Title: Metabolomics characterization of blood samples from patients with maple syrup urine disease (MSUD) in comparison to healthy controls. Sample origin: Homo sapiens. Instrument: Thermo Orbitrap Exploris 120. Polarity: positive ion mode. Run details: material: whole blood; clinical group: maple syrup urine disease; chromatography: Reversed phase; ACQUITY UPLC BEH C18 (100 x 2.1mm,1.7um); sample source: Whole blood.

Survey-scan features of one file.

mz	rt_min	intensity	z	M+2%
383.1672	0.89	1.3e5	-	-
735.1205	0.89	1.3e5	-	-
482.0483	0.89	1.3e5	-	-
269.1381	0.89	1.3e5	-	-
180.0998	0.89	9.4e4	-	-
346.0379	0.89	2.9e5	-	-
255.0809	0.89	1.4e5	-	-
140.9872	0.89	1.3e5	-	-
79.5195	0.89	1.2e5	-	-
157.0132	0.89	1.1e5	-	-
99.5124	0.90	9.9e5	-	-
189.1234	0.90	4.3e5	-	-
210.0608	0.90	4.0e5	-	-
129.0184	0.90	2.9e5	-	-
412.1383	0.90	2.6e5	-	-
230.1520	0.90	1.7e5	-	-
96.0446	0.90	1.4e5	-	-
147.0288	0.90	1.3e5	-	-
383.1385	0.90	1.3e5	-	-
148.0604	0.90	1.2e5	-	-
175.1077	0.90	8.4e5	-	-
215.0162	0.90	3.1e5	-	-
187.1077	0.90	1.7e5	-	-
302.1529	0.90	1.2e5	-	-
359.1561	0.90	1.1e5	-	-
242.9824	0.90	8.7e4	-	-
218.1134	0.91	2.8e5	-	-
248.0318	0.91	2.7e5	-	-
291.0821	0.91	2.1e5	-	-
279.5706	0.91	9.4e4	-	-
366.0966	0.91	6.6e5	1	-
378.0966	0.91	2.8e5	-	-
153.0407	0.91	2.5e5	-	-
246.1449	0.91	1.3e5	-	-
556.1378	0.91	1.1e5	-	-
293.0821	0.91	9.6e4	-	-
134.0449	0.91	9.4e4	-	-
278.5725	0.92	7.6e5	2	-
208.6106	0.92	7.2e5	2	-
182.1036	0.92	5.2e5	-	-
139.0502	0.92	2.3e5	-	-
129.0525	0.92	1.7e5	-	-
194.1176	0.92	1.4e5	-	-
352.1171	0.92	1.4e5	-	-
311.1457	0.92	1.3e5	-	-
300.1211	0.92	1.0e5	-	-
416.2140	0.92	9.0e4	-	-
166.0532	0.92	5.5e5	-	-
194.6313	0.92	1.3e5	-	-
470.1440	0.93	5.1e5	1	-
308.0818	0.93	3.8e5	-	-
293.0891	0.93	3.1e5	-	-
256.0817	0.93	1.6e5	-	-
217.1183	0.93	1.6e5	-	-
217.1547	0.93	1.3e5	-	-
174.9567	0.93	1.2e5	-	-
242.1519	0.93	9.5e4	-	-
227.1027	0.93	9.0e4	-	-
314.0847	0.93	2.5e5	-	-
107.0705	0.93	1.1e5	-	-
315.0677	0.93	1.1e5	-	-
134.5340	0.93	1.8e5	-	-
238.0710	0.93	1.3e5	-	-
259.0926	0.94	5.5e5	-	-
84.0445	0.94	3.3e5	-	-
152.0318	0.94	1.9e5	-	-
143.5392	0.94	1.4e5	-	-
460.0878	0.94	8.8e4	-	-
293.0869	0.94	2.4e5	-	-
232.0128	0.94	1.2e5	-	-
172.9564	0.94	1.0e5	-	-
231.9750	0.94	9.8e4	-	-
248.1493	0.95	1.4e6	1	-
379.1282	0.95	4.8e5	1	7
475.0521	0.95	2.1e5	1	-
246.9773	0.95	1.3e5	-	-
341.0034	0.95	4.2e5	-	-
162.0761	0.95	2.1e5	-	-
425.2147	0.95	1.1e5	-	-
73.2748	0.95	1.0e5	-	-
187.0713	0.95	8.9e4	-	-
243.0265	0.96	1.1e5	-	-
148.0968	0.96	9.3e4	-	-
344.0911	0.96	1.3e6	1	4
351.0588	0.96	2.6e5	-	-
114.0551	0.96	1.4e5	-	-
98.5122	0.97	9.9e5	-	-
297.1081	0.97	1.5e5	-	-
193.0680	0.97	1.1e6	2	-
99.5313	0.97	7.6e5	-	-
385.1289	0.97	4.2e5	1	-
170.0653	0.97	3.9e5	2	-
89.5069	0.97	2.3e5	-	-
381.9860	0.97	1.9e5	-	-
102.0341	0.98	1.6e5	-	-
322.9927	0.98	7.0e5	-	-
424.1021	0.98	5.8e5	1	-
100.0114	0.98	3.2e5	-	-
288.9485	0.98	1.3e5	-	-
315.0702	0.98	1.0e5	-	-
